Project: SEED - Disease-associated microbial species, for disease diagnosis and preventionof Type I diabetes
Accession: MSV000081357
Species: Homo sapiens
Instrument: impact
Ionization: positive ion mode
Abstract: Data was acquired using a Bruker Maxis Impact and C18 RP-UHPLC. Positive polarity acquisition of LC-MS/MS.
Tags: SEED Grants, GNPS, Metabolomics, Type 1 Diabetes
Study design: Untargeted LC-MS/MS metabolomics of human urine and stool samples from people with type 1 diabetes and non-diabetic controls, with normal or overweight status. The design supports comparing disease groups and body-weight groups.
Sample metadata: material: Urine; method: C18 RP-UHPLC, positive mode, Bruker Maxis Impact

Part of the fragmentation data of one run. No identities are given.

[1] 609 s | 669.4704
strong (>30%): 669.4692
medium (5-30%): 666.4642 667.5077 666.5261 666.7034 666.2065
weak (<5%): 226.9560 667.9432 665.9552 667.2183

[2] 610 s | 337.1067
strong (>30%): 337.1073
medium (5-30%): 335.1856

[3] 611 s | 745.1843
strong (>30%): 745.1838
medium (5-30%): 743.5604
weak (<5%): 741.5839 741.4955 496.3280 409.2671 467.3080 742.5087 742.5786 438.2925

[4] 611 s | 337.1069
strong (>30%): 337.1076
medium (5-30%): 335.1848

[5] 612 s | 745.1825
strong (>30%): 745.1834
weak (<5%): 743.5689 743.5201 742.5818 467.3087 742.5131 741.5930 741.5024 409.2697 438.2924

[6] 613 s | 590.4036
strong (>30%): 590.4038
weak (<5%): 587.5496 588.4356 142.9389 587.4352 588.5531 588.4030 447.2982 409.2662 563.3840

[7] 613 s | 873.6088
strong (>30%): 873.6079
weak (<5%): 447.2954 505.3356 621.4219 871.6010 389.2516 563.3768

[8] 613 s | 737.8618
strong (>30%): 734.5369 735.5388
medium (5-30%): 226.9536 467.3129 409.2680 554.3784 438.2896 735.8126 496.3338 389.2554

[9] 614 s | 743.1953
strong (>30%): 741.4950 740.8223 741.1564 741.5859 740.0016 739.5066 739.7557 740.2598 740.5448
medium (5-30%): 438.2892

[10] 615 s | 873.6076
strong (>30%): 873.6074
weak (<5%): 679.4617 621.4210 871.5984 447.2946 505.3388 563.3787 117.0909 853.5787

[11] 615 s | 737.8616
strong (>30%): 734.5351 735.5359
medium (5-30%): 438.2942 409.2701 467.3063 736.0011 226.9524 736.1542 496.3334 447.2903

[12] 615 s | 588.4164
strong (>30%): 586.4357 585.4637 585.4233 447.2932 305.1797 389.2542 158.9653 586.5094 142.9398 505.3398

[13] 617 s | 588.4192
strong (>30%): 305.1743 585.4496 447.2952 301.1768 389.2548
medium (5-30%): 585.5117 438.2936 563.3788 585.3796 586.4556

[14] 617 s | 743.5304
strong (>30%): 741.1608 741.4940 740.8233 741.5872 741.8289 740.5138
medium (5-30%): 739.7545 740.5676 438.2908 740.0084

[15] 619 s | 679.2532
strong (>30%): 677.5110 365.1382 337.1066
medium (5-30%): 366.1421 435.2878 338.1090 676.5229 590.4775 676.4827
weak (<5%): 675.5161

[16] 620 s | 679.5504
strong (>30%): 679.5518 677.5112 365.1385 337.1056
medium (5-30%): 366.1431 435.2834 590.4772 338.1119 676.4912
weak (<5%): 591.4760

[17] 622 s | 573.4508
strong (>30%): 261.1469 573.4499
medium (5-30%): 262.1494 289.1825
weak (<5%): 571.4022 337.1032 164.9211 571.3604 317.2091 290.1837

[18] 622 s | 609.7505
strong (>30%): 609.7498
medium (5-30%): 471.3436 472.3474 607.4968 608.1658 607.9208
weak (<5%): 607.4038 606.4662 590.0781 301.1782

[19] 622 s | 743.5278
strong (>30%): 741.4951 741.1602 471.3441 741.5857 739.9989 740.8240 743.5256 740.2485 740.5002 739.7567

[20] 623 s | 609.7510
strong (>30%): 609.7507
medium (5-30%): 471.3455 472.3479
weak (<5%): 607.9155 608.1696 607.4897 606.4526 607.4460 104.9927 590.0636

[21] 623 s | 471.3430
strong (>30%): 471.3413 104.9924
medium (5-30%): 129.9892 337.1078 411.3264 158.9656 133.0243 261.1073

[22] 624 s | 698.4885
strong (>30%): 698.4911 696.7969
medium (5-30%): 417.2296 226.9523 695.5392 696.5329 443.3508 696.4699 497.3582 695.4763

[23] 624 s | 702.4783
strong (>30%): 699.4924 698.9929 702.4814 226.9522 417.2247
medium (5-30%): 365.1394 700.4943 699.9962 699.4211 443.3537

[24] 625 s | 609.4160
strong (>30%): 609.4162
medium (5-30%): 471.3439
weak (<5%): 472.3488 607.4868 606.4578 104.9933 607.9131 607.3981 301.1434 590.4083

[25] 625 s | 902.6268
strong (>30%): 902.6293
weak (<5%): 900.2868 589.4468 900.6288 900.9652 226.9538 899.6048 880.6066 737.5009 186.1254

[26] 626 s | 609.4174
strong (>30%): 609.4169
weak (<5%): 607.4745 606.4805 471.3435 607.8995 301.1420 226.9524

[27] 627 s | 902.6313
strong (>30%): 902.6295
weak (<5%): 900.6313 900.9641 900.2944 226.9527 899.6511 505.3359 175.1353 563.3790 389.2520

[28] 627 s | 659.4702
strong (>30%): 659.4753 657.4991 249.1114
medium (5-30%): 656.5005 345.2047 590.5131 377.2374 346.2075 333.1728 375.2552

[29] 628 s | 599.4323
strong (>30%): 315.1575 599.4378 343.2235
medium (5-30%): 319.2249 319.1882 316.1618 597.4553 344.2219 317.1725 325.2139

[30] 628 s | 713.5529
strong (>30%): 713.5569
medium (5-30%): 711.5342 401.2304 710.5368 711.4747 403.2473
weak (<5%): 399.2166 711.8113 710.7709 429.2645

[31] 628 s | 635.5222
strong (>30%): 635.5245 609.7503 633.5032
medium (5-30%): 609.4164 610.0897 226.9513 610.4250 632.5021 158.9650
weak (<5%): 632.4513

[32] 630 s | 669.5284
strong (>30%): 669.5295
medium (5-30%): 599.4651 667.4507 667.7795 667.5433 383.2217 343.2241 666.4648 600.4630
weak (<5%): 666.2115

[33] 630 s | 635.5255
strong (>30%): 635.5247 633.5001 609.7511 609.4174
medium (5-30%): 610.0822 226.9522 610.4243 158.9654 209.1150 632.4731

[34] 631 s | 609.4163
strong (>30%): 609.4156
medium (5-30%): 606.5170
weak (<5%): 607.5172 323.2562 324.2583 605.5100 447.2950 505.3410

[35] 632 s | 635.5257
strong (>30%): 635.5213 633.5002 609.7504 609.4146
medium (5-30%): 610.0826 226.9519 209.1167 632.4971 158.9642 610.4225

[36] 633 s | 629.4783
strong (>30%): 317.1741 629.4782
medium (5-30%): 318.1781 626.5101 627.4950 345.2393 609.4163 609.7484
weak (<5%): 315.1568 610.0907

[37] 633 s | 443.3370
strong (>30%): 443.3365
medium (5-30%): 389.1697
weak (<5%): 315.0960 259.0346 287.1013 179.0693 440.5081 333.1099 441.3258

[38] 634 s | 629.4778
strong (>30%): 317.1744 629.4790
medium (5-30%): 318.1774 626.5081 627.5020 345.2404
weak (<5%): 609.7500 609.4160 319.1831 610.0888

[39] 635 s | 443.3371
strong (>30%): 443.3363
medium (5-30%): 179.0685 440.5124 315.0993
weak (<5%): 441.3210 389.1699 259.0327 333.1117

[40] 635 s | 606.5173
strong (>30%): 603.4649 606.5145 319.1894 323.2567 604.4835 325.2176
medium (5-30%): 323.1979 226.9529 265.9614 320.1918

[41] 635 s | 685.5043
strong (>30%): 401.2321 685.5040
medium (5-30%): 402.2337 682.5695 683.4977 683.5458 399.2173 403.2432
weak (<5%): 682.4530 683.2031

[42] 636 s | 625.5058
strong (>30%): 625.5027 317.1734 622.0302
medium (5-30%): 623.4210 318.1792 623.7513 623.0331 623.5149 622.6740 158.9639

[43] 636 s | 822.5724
strong (>30%): 822.5716
weak (<5%): 820.5582 819.5618 820.2992 802.9001 803.5574 803.2352 818.8743 820.0450 485.3526

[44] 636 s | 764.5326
strong (>30%): 764.5306 745.1842 744.8508
medium (5-30%): 745.5167 761.5246 761.7642 762.5244 762.0206 745.8519 762.2717

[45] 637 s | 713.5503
strong (>30%): 713.5546
medium (5-30%): 711.5127 401.2293 710.5000
weak (<5%): 711.1360 402.2338 399.2121 710.5627 692.8071 645.4639

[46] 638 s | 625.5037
strong (>30%): 625.5020 317.1731 622.0297
medium (5-30%): 623.0327 622.9298 623.5214 623.4626 623.4238 622.4308 315.1591

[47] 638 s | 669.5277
strong (>30%): 669.5287
medium (5-30%): 666.4621 667.4887 667.5413 666.2090 667.4415 629.3771 666.7088
weak (<5%): 226.9549 385.2341

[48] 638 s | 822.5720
strong (>30%): 822.5730
weak (<5%): 820.5546 799.8763 485.3611 819.5457 802.8894 820.3000 820.8099 226.9520 803.2234

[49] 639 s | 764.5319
strong (>30%): 764.5297
medium (5-30%): 745.1823 744.8469 745.5178 762.0170 761.5166 761.7646 699.4946 745.8533
weak (<5%): 226.9500

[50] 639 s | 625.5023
strong (>30%): 625.5034 317.1740
medium (5-30%): 622.0309 622.6804 622.9307 623.0300 623.4663 622.4279 623.5182 315.1569

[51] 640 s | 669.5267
strong (>30%): 669.5280
medium (5-30%): 385.2367 666.4587 667.4970 667.5422 666.2115 226.9541 666.7096 667.4468 383.2211

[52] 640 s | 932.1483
strong (>30%): 932.1510
weak (<5%): 930.6478 929.6699 226.9518 903.1450 902.6326 117.0922 795.5409 621.4221 505.3330

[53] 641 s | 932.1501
strong (>30%): 932.1509
weak (<5%): 929.6574 679.4606 621.4193 226.9516 738.5074 929.8549 175.1346 447.2923

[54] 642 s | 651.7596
strong (>30%): 337.1076 629.0987 628.7629
medium (5-30%): 629.4304 338.1104 629.7673 649.5379 630.1038 226.9520
weak (<5%): 649.4862

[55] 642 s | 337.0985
strong (>30%): 337.0988
medium (5-30%): 335.1780
weak (<5%): 267.1491

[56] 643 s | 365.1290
strong (>30%): 365.1299
medium (5-30%): 90.9744 158.9621 226.9490 243.0937
weak (<5%): 363.2072 363.1681

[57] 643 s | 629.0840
strong (>30%): 629.0834
medium (5-30%): 317.1664
weak (<5%): 626.4930 625.4902 627.4931 318.1697 627.4417 319.1827 621.4086 627.3994

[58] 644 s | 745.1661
strong (>30%): 745.1666
medium (5-30%): 743.5356 699.4825 741.5092 742.5543 700.4821 742.5082
weak (<5%): 265.9576 226.9477 701.4902

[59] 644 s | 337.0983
strong (>30%): 337.0982
medium (5-30%): 335.1763

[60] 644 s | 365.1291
strong (>30%): 365.1289
medium (5-30%): 90.9747 158.9602 226.9453
weak (<5%): 243.0939 105.0289 363.1681 163.0725 363.2066

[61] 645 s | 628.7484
strong (>30%): 628.7479
medium (5-30%): 625.4897
weak (<5%): 626.4929 317.1662 319.1815 409.2621 471.3724 318.1706

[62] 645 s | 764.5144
strong (>30%): 764.5129
medium (5-30%): 761.5236
weak (<5%): 226.9439 761.7552 762.5591 699.4763 761.9977 744.8358 438.2770 762.2534

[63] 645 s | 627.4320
strong (>30%): 625.4885
medium (5-30%): 317.1675 319.1838 471.3721 627.4365 226.9458 216.9160 624.5119
weak (<5%): 447.2842 621.4070

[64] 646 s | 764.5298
strong (>30%): 764.5305
weak (<5%): 761.5311 762.5703 762.0194 699.4933 761.7686 762.2708 226.9529 763.0280 761.2714

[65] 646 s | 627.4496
strong (>30%): 625.5045
medium (5-30%): 319.1921 471.3833 317.1734 226.9531 216.9244 389.2534
weak (<5%): 472.3857 624.4374 505.3354

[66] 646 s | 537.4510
strong (>30%): 537.4502
medium (5-30%): 129.9882 265.9656
weak (<5%): 535.4733 534.4609 158.9629 535.4391 264.2697 535.3301 226.9500

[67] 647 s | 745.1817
strong (>30%): 745.1819
medium (5-30%): 741.5229 743.5518 742.5322 742.5942 226.9516 699.4872 265.9630 742.0010 741.8408

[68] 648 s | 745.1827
strong (>30%): 745.1822 741.5141
medium (5-30%): 743.5366 743.5781 699.4917 742.5273 741.8434 742.5920 700.4999 226.9555

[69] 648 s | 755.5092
strong (>30%): 755.5125
medium (5-30%): 438.2875 753.5724 469.2931 752.5318 753.5272 409.2694 467.3120 416.3159 117.0924

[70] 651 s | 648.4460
strong (>30%): 648.4452 337.1067
medium (5-30%): 628.7634 629.0952 645.4990 338.1112
weak (<5%): 629.4319 646.5133 226.9514 629.7546

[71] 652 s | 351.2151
strong (>30%): 351.2148
medium (5-30%): 349.2006 90.9755
weak (<5%): 333.2068

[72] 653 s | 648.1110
strong (>30%): 648.1113 337.1060
medium (5-30%): 338.1118 629.0989
weak (<5%): 628.7596 645.5106 629.4342 646.5327 226.9520 317.1763

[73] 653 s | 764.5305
strong (>30%): 764.5305
weak (<5%): 761.5377 699.4913 740.8345 762.5224 762.0203 741.1732 226.9508 762.2654 741.5100

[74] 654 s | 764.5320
strong (>30%): 764.5308
weak (<5%): 761.5451 699.4960 741.1729 762.5435 762.0237 226.9528 525.3557 496.3317 762.6077

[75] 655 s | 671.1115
strong (>30%): 648.4451 648.1110 648.7805 649.1096
medium (5-30%): 669.5071 649.4454 265.9649 383.2231 333.1697 387.2555

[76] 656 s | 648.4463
strong (>30%): 648.4462
medium (5-30%): 337.1060
weak (<5%): 338.1104 645.4890 646.5073 447.2972 409.2715 505.3341 629.0906

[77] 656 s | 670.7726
strong (>30%): 648.4445 648.1104 648.7793 649.1151
medium (5-30%): 649.4533 383.2233 226.9523 387.2485 265.9637 333.1641

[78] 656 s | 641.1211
strong (>30%): 638.4451 639.5174 317.1749 638.0990 638.9532 638.7609
medium (5-30%): 639.4561 389.2528 409.2666 638.5386

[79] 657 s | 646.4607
strong (>30%): 337.1059 317.1723 643.4947
medium (5-30%): 644.5011 318.1799 563.3765 389.2495 467.3100 447.2951 438.7951

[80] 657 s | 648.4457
strong (>30%): 648.4456
medium (5-30%): 337.1066
weak (<5%): 338.1107 645.5015

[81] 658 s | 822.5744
strong (>30%): 822.5733
medium (5-30%): 819.2227 819.5610 818.8869 819.8865
weak (<5%): 820.5559 820.2257 764.8676 804.5414 820.2990

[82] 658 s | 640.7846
strong (>30%): 638.4470 638.9499 317.1737
medium (5-30%): 438.2901 638.7623 638.0953 380.2478 467.3133 447.3015 525.3536

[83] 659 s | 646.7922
strong (>30%): 337.1055
medium (5-30%): 317.1760 643.4962 644.4904 338.1111 389.2522 307.1890 447.2927 409.2676 318.1776

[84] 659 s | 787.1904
strong (>30%): 764.5296 764.1965 764.8652 785.6103 765.2004 785.5624
medium (5-30%): 765.5350 784.5286 784.2031 784.8603

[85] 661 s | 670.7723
strong (>30%): 648.4460 648.1120 648.7811 649.1147
medium (5-30%): 649.4480 387.2516 226.9518 667.4570 668.4640
weak (<5%): 667.7878

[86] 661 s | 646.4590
strong (>30%): 337.1064
medium (5-30%): 643.4865 307.1898 317.1763 644.4897 447.2952 467.3146 467.8136 563.3767 389.2514

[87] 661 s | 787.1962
strong (>30%): 764.1966 764.5307 764.8651 785.6096 785.5524 765.1977
medium (5-30%): 784.5294 784.1924 765.5322 784.8636

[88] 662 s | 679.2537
strong (>30%): 365.1377 337.1060
medium (5-30%): 366.1412 338.1092 677.4557 677.1274 676.5323 676.7944 648.4545 677.5396

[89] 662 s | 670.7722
strong (>30%): 648.4456 648.1100 648.7805 649.1143
medium (5-30%): 667.4581 667.7931 649.4466 667.6949 668.1267
weak (<5%): 667.9460

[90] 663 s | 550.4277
strong (>30%): 550.4284
medium (5-30%): 337.1083 386.3795
weak (<5%): 137.0589 226.9510 532.4138 533.4081 547.4819 165.0534 166.0862

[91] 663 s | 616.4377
strong (>30%): 616.4384
medium (5-30%): 333.2090 209.0779 331.2246 613.5274 614.4874 613.4791 343.2215 329.2128 613.4243

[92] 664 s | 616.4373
strong (>30%): 616.4399
medium (5-30%): 333.2087 613.4849 209.0779 614.4835 331.2308 335.2733 303.1951 216.9281 158.9651

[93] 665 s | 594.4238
strong (>30%): 594.4235
medium (5-30%): 591.5016 592.5003 226.9516 158.9655 265.9589
weak (<5%): 525.3289 90.9777

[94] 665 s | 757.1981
strong (>30%): 755.5073 755.1742 754.8398 754.2632 754.5163 754.0126 755.5923 754.7683 754.5685 438.2861

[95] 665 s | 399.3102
strong (>30%): 399.3097
medium (5-30%): 129.9873
weak (<5%): 397.3058 396.4541

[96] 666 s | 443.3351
strong (>30%): 443.3364
medium (5-30%): 179.0694 389.1659
weak (<5%): 333.1097 441.3195 90.9768 233.0897

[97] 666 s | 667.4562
strong (>30%): 667.4569 648.4436 648.1105 648.7776
medium (5-30%): 664.4677 665.4780 649.1149 665.5323 226.9532 383.2171

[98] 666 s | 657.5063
strong (>30%): 317.1740 657.5090
medium (5-30%): 654.5389 318.1765 655.5399
weak (<5%): 373.2357 438.2936 621.4105 319.1752 226.9514

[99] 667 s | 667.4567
strong (>30%): 667.4555 648.1105
medium (5-30%): 648.4465 648.7775 226.9544 664.4653 665.5272 649.1095 665.4708
weak (<5%): 158.9633

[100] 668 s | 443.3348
strong (>30%): 443.3357
medium (5-30%): 389.1725 179.0694 441.3217 315.0973
weak (<5%): 259.0379 440.5092 90.9772 158.9676 129.9868
